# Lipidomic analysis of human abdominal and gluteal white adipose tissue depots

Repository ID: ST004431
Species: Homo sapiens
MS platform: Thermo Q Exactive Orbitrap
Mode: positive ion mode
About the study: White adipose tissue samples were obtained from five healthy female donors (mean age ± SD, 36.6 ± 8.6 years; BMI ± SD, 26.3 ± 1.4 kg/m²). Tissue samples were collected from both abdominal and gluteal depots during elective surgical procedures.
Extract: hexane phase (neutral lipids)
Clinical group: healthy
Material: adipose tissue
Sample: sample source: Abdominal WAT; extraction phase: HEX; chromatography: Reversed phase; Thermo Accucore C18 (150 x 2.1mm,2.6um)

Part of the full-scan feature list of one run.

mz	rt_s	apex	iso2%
852.8399	1483	7.7e5	-
857.7953	1483	2.5e5	-
527.4357	1483	1.7e5	-
268.2123	1483	1.6e5	-
753.6433	1483	1.3e5	-
516.4271	1486	8.8e5	-
934.9599	1486	6.5e5	-
883.8092	1486	3.2e5	-
1024.8170	1486	2.9e5	-
393.2897	1486	1.7e5	-
1007.8244	1488	1.2e6	26
820.7403	1488	1.2e6	-
890.7809	1488	4.5e5	-
633.5822	1488	3.8e5	-
1075.8078	1488	3.7e5	-
997.7978	1488	3.4e5	-
866.8148	1488	3.4e5	-
635.5976	1488	3.0e5	-
1006.9397	1488	2.7e5	-
891.8222	1488	2.3e5	-
1143.7907	1488	1.9e5	-
575.5043	1488	1.8e5	-
819.7289	1488	1.8e5	-
865.7693	1488	1.8e5	-
850.8217	1488	1.8e5	-
839.7905	1488	1.6e5	-
999.7986	1488	1.6e5	-
965.9109	1488	1.4e5	-
605.5516	1491	5.4e5	-
865.8058	1491	2.4e5	-
862.7502	1491	2.1e5	-
285.2428	1491	1.4e5	-
640.5870	1491	1.4e5	-
1038.9382	1494	2.0e5	-
759.2240	1494	1.7e5	-
336.3112	1494	1.5e5	-
811.7590	1494	1.4e5	-
895.8105	1496	1.0e6	-
1171.0560	1496	2.3e5	-
1185.0759	1499	3.5e5	-
923.8407	1502	1.4e6	20
1020.9022	1502	1.1e6	-
1005.8833	1502	7.5e5	35
829.7268	1502	5.1e5	-
995.8400	1502	4.7e5	-
1069.0272	1504	4.7e5	32
1040.9591	1504	4.4e5	31
858.7610	1504	3.7e5	-
1091.0102	1504	2.6e5	-
343.1318	1504	2.0e5	-
1190.0293	1504	1.5e5	-
651.8676	1504	1.4e5	-
358.2011	1504	1.2e5	-
439.3830	1507	1.6e5	-
263.2374	1507	1.3e5	-
607.5670	1510	7.5e5	-
970.9166	1510	6.9e5	-
1164.0131	1510	3.1e5	-
975.8736	1510	2.1e5	-
579.5362	1510	1.9e5	-
425.1350	1510	1.7e5	-
1145.0406	1510	1.6e5	-
1159.0581	1512	7.1e5	30
1043.0132	1512	6.7e5	-
864.8399	1512	5.0e5	-
908.9407	1512	3.3e5	-
1064.9935	1512	2.8e5	-
702.8646	1512	2.5e5	-
978.9318	1512	2.0e5	-
612.1838	1512	1.4e5	-
969.8258	1515	4.3e5	-
639.5766	1515	2.5e5	-
869.7950	1515	2.5e5	-
270.2796	1515	1.4e5	-
364.3426	1515	1.2e5	-
493.1229	1515	1.1e5	-
383.2046	1518	1.4e6	-
385.1787	1518	1.7e5	-
269.2480	1518	1.4e5	-
611.5456	1518	1.4e5	-
898.7359	1518	1.2e5	-
436.3428	1520	4.8e5	-
357.1475	1520	4.0e5	-
925.8163	1520	2.6e5	-
469.3932	1520	1.3e5	-
920.8619	1523	9.1e5	-
272.2588	1523	6.7e5	-
312.3629	1523	6.5e5	-
1133.0429	1523	4.6e5	31
512.4167	1523	4.0e5	-
684.2042	1523	3.7e5	-
949.8561	1523	3.3e5	-
1137.9963	1523	1.9e5	-
549.4143	1523	1.6e5	-
439.1510	1523	1.3e5	-
767.6967	1523	1.2e5	-
257.0999	1523	1.1e5	-
835.7610	1523	1.1e5	-
1028.9560	1526	4.8e5	-
1061.8677	1526	4.3e5	-
989.0336	1526	4.1e5	-
989.0118	1526	3.4e5	-
1035.8694	1526	2.7e5	-
556.4428	1526	2.7e5	-
932.9022	1526	2.3e5	-
681.4845	1526	1.7e5	-
793.7125	1526	1.3e5	-
328.3573	1526	1.3e5	-
288.2538	1526	1.2e5	-
972.9330	1528	1.2e6	-
977.8868	1528	5.4e5	-
772.2748	1531	1.3e5	-
871.8094	1534	1.2e6	20
371.1632	1534	3.2e5	-
293.1965	1534	1.7e5	-
702.5381	1534	9.7e4	-
927.8357	1537	7.8e5	45
1035.8555	1537	3.4e5	-
916.7966	1537	1.6e5	-
852.7169	1537	1.4e5	-
308.2800	1537	1.4e5	-
894.8504	1537	1.2e5	-
792.6718	1537	1.2e5	-
906.8871	1539	2.7e5	-
963.8132	1539	2.4e5	-
925.8869	1539	2.3e5	-
651.3364	1539	1.1e5	-
1007.8996	1547	1.5e6	25
918.8869	1547	5.3e5	-
1023.8736	1547	1.7e5	-
951.8726	1550	7.4e5	23
948.9292	1550	3.6e5	-
450.3587	1556	9.7e4	-
502.4115	1556	9.2e4	-
801.6958	1558	2.2e5	-
897.7305	1558	2.2e5	-
1187.0922	1558	1.5e5	-
799.6805	1558	1.4e5	-
826.6997	1558	1.3e5	-
709.8262	1558	1.2e5	-
895.7140	1558	1.2e5	-
863.7539	1558	1.1e5	-
553.4157	1558	8.7e4	-
772.5435	1558	8.2e4	-
957.8270	1561	3.0e5	-
952.9197	1561	1.5e5	-
1149.0906	1561	1.3e5	-
925.8569	1564	9.5e5	20
997.8586	1564	1.9e5	-
919.8156	1564	1.1e5	-
404.3015	1564	9.2e4	-
1123.0755	1567	1.6e5	-
1037.8894	1569	4.8e5	-
948.8926	1569	1.4e5	-
1161.0772	1569	1.2e5	-
867.8211	1569	8.8e4	-
1042.9756	1572	7.3e5	41
1047.9306	1572	2.8e5	-
918.8117	1572	1.7e5	-
760.2218	1572	1.3e5	-
684.8043	1572	1.1e5	-
950.9125	1575	6.5e5	-
655.3365	1575	1.0e5	-
626.8458	1578	1.2e5	-
973.9383	1578	1.1e5	-
284.9939	1578	9.6e4	-
694.8336	1578	8.9e4	-
955.8686	1580	2.3e5	-
537.3965	1580	9.0e4	-
894.8881	1583	3.8e5	-
899.8422	1583	2.8e5	-
719.8555	1583	8.5e4	-
1011.8733	1586	6.0e5	27
702.5376	1586	9.9e4	-
502.3751	1589	7.9e4	-
1030.9754	1591	5.9e5	28
1035.9310	1591	2.2e5	-
629.5559	1591	8.6e4	-
979.9044	1594	2.5e5	-
946.9184	1594	1.9e5	-
974.9499	1597	4.3e5	-
415.1064	1597	8.8e4	-
476.3300	1597	8.3e4	-
969.8840	1602	7.5e5	23
312.3266	1602	1.6e5	-
1177.1226	1602	1.4e5	-
371.1017	1602	7.8e4	-
855.8317	1605	4.8e5	-
698.2562	1605	3.6e5	-
686.2027	1605	1.6e5	-
894.8598	1605	1.2e5	-
819.7293	1605	1.2e5	-
835.7617	1605	9.3e4	-
530.4068	1605	8.8e4	-
896.7720	1605	8.7e4	-
497.8319	1605	7.8e4	-
1004.9596	1608	1.3e6	27
1009.9153	1608	4.4e5	-
953.8886	1608	3.8e5	-
1151.1064	1608	3.3e5	-
1173.0880	1608	1.9e5	-
948.9333	1611	6.6e5	-
1049.9465	1611	6.1e5	-
337.2353	1611	8.1e4	-
1071.0067	1613	3.1e5	-
1125.0913	1613	2.6e5	-
868.8509	1613	1.9e5	-
442.3707	1613	1.0e5	-
285.2986	1613	1.0e5	-
740.6772	1613	9.8e4	-
773.2758	1613	9.2e4	-
610.1854	1616	3.6e5	-
496.4218	1616	3.4e5	-
758.2228	1616	2.4e5	-
422.3271	1616	2.3e5	-
565.5682	1616	2.1e5	-
537.5368	1616	1.6e5	-
252.0506	1616	1.1e5	-
255.1596	1616	9.2e4	-
601.5221	1616	8.2e4	-
624.2374	1619	4.2e5	-
447.3476	1619	3.2e5	-
978.9437	1619	3.0e5	-
408.3692	1619	2.8e5	-
257.1904	1619	1.8e5	-
255.2323	1619	1.7e5	-
363.3111	1619	9.2e4	-
548.5050	1621	8.4e5	-
354.2854	1621	2.4e5	-
420.3197	1621	2.2e5	-
647.4601	1621	2.1e5	-
922.9183	1621	2.1e5	-
415.1064	1621	9.2e4	-
550.2189	1621	8.5e4	-
1023.9308	1624	1.2e6	27
314.1472	1624	3.2e5	-
927.8732	1624	1.2e5	-
333.3004	1624	1.0e5	-
831.7334	1624	8.5e4	-
283.8403	1624	7.9e4	-
285.2064	1624	7.6e4	-
663.4548	1627	7.8e5	13
452.3955	1627	3.6e5	-
1059.0070	1627	2.4e5	-
459.3030	1627	1.0e5	-
615.4871	1627	9.6e4	-
811.7590	1627	9.6e4	-
631.8104	1627	8.0e4	-
736.6107	1627	7.7e4	-
371.3162	1630	1.2e6	-
438.3797	1630	5.4e5	-
549.5087	1630	3.3e5	-
654.3330	1630	2.6e5	-
825.6962	1630	2.5e5	-
699.2570	1630	2.5e5	-
626.2368	1630	1.7e5	-
336.3112	1630	1.4e5	-
523.4733	1630	1.3e5	-
513.4201	1630	1.1e5	-
429.8442	1630	1.1e5	-
841.7272	1630	9.6e4	-
879.7433	1632	1.1e6	-
855.7420	1632	8.1e5	-
853.7271	1632	7.1e5	-
905.7613	1632	5.2e5	-
827.7112	1632	4.7e5	-
611.1861	1632	1.9e5	-
839.8363	1632	1.7e5	-
889.8067	1632	1.1e5	-
331.0026	1635	5.1e5	-
256.2639	1635	1.8e5	-
903.7470	1635	1.8e5	-
263.0820	1635	1.1e5	-
363.1722	1635	1.1e5	-
869.7576	1635	8.6e4	-
452.2349	1635	7.0e4	-
992.9598	1638	7.7e5	23
1032.9912	1638	3.0e5	-
997.9155	1638	2.5e5	-
427.8473	1638	1.7e5	-
411.1728	1638	1.7e5	-
1179.1390	1638	1.6e5	-
726.6247	1638	1.1e5	-
933.7940	1638	8.2e4	-
419.3163	1640	7.9e5	-
877.7289	1640	2.7e5	-
637.3062	1640	2.3e5	-
851.7143	1640	2.2e5	-
1077.9786	1640	1.9e5	-
287.2222	1640	1.2e5	-
282.2797	1640	9.2e4	-
684.4907	1640	8.2e4	-
754.6550	1640	7.7e4	-
932.7944	1640	7.2e4	-
1073.0227	1643	4.7e5	28
674.4123	1643	2.2e5	-
1153.1232	1643	2.0e5	-
1175.1042	1643	1.0e5	-
935.8069	1643	9.5e4	-
281.8432	1643	9.2e4	-
917.7998	1643	8.2e4	-
315.2535	1646	1.3e5	-
571.4617	1646	1.3e5	-
256.8212	1646	1.1e5	-
923.7437	1646	1.0e5	-
889.7697	1646	9.3e4	-
867.7434	1646	8.9e4	-
541.4517	1648	8.8e4	-
431.9183	1648	7.7e4	-
369.1256	1651	8.8e5	-
328.0819	1651	3.3e5	-
388.3429	1651	1.6e5	-
401.2181	1651	1.4e5	-
301.9008	1651	1.1e5	-
863.7534	1651	9.4e4	-
270.2148	1651	9.0e4	-
326.2331	1651	8.6e4	-
670.5631	1651	7.7e4	-
418.2442	1654	1.3e6	-
251.1858	1654	9.7e5	-
251.0472	1654	7.8e5	-
1047.0069	1654	7.7e5	29
1051.9623	1654	2.7e5	-
313.0976	1654	1.7e5	-
572.4893	1654	8.3e4	-
432.2815	1654	7.3e4	-
372.3199	1656	2.7e5	-
291.8720	1656	1.0e5	-
919.8150	1656	9.9e4	-
337.2164	1656	9.9e4	-
446.2756	1659	1.5e6	-
452.3227	1659	8.1e5	-
277.1287	1659	2.3e5	-
736.6103	1659	8.1e4	-
337.2740	1659	7.8e4	-
370.1290	1662	2.2e5	-
587.5470	1662	9.1e4	-
831.7344	1662	7.5e4	-
476.3301	1664	8.4e4	-
264.8530	1664	7.8e4	-
358.2010	1667	7.5e4	-
1020.9908	1670	1.2e5	-
502.3751	1672	8.2e4	-
260.9495	1672	7.7e4	-
314.2776	1675	9.2e4	-
417.8184	1675	7.7e4	-
265.2167	1680	1.5e5	-
672.7784	1680	8.8e4	-
698.5946	1680	7.4e4	-
1075.0385	1683	1.9e5	-
359.8594	1683	1.2e5	-
307.1906	1683	8.1e4	-
432.3327	1686	8.5e4	-
280.2357	1686	7.5e4	-
593.5995	1686	6.9e4	-
670.5630	1686	6.7e4	-
400.8282	1688	2.0e5	-
275.2586	1688	2.0e5	-
334.8374	1688	1.1e5	-
832.2421	1688	8.1e4	-
370.2956	1688	7.8e4	-
281.2117	1688	7.7e4	-
433.3321	1691	1.8e5	-
259.1909	1696	1.7e5	-
425.3656	1696	1.3e5	-
541.4515	1696	8.6e4	-
655.5718	1696	7.4e4	-
300.2174	1696	6.3e4	-
536.1666	1699	2.0e5	-
371.1018	1699	9.2e4	-
285.2066	1699	8.3e4	-
269.1751	1699	7.9e4	-
402.8251	1702	1.8e5	-
468.8159	1702	1.7e5	-
876.7320	1702	7.3e4	-
565.8199	1702	7.3e4	-
889.7696	1702	7.0e4	-
392.7961	1704	9.0e4	-
420.3331	1704	8.0e4	-
336.2386	1704	7.3e4	-
522.3859	1704	7.0e4	-
299.2222	1704	6.9e4	-
742.7623	1704	6.6e4	-
376.2701	1707	1.5e5	-
604.5390	1707	8.0e4	-
363.2534	1710	1.6e5	-
647.3847	1710	1.4e5	-
619.3531	1710	1.1e5	-
341.0942	1710	1.0e5	-
298.2462	1710	7.8e4	-
687.2030	1710	7.7e4	-
263.1647	1710	7.5e4	-
255.1960	1712	8.8e4	-
340.2935	1712	7.6e4	-
274.8818	1715	1.2e5	-
478.1792	1715	9.5e4	-
563.8226	1718	1.4e5	-
319.2848	1718	1.2e5	-
286.9587	1720	3.4e5	-
460.3643	1720	1.2e5	-
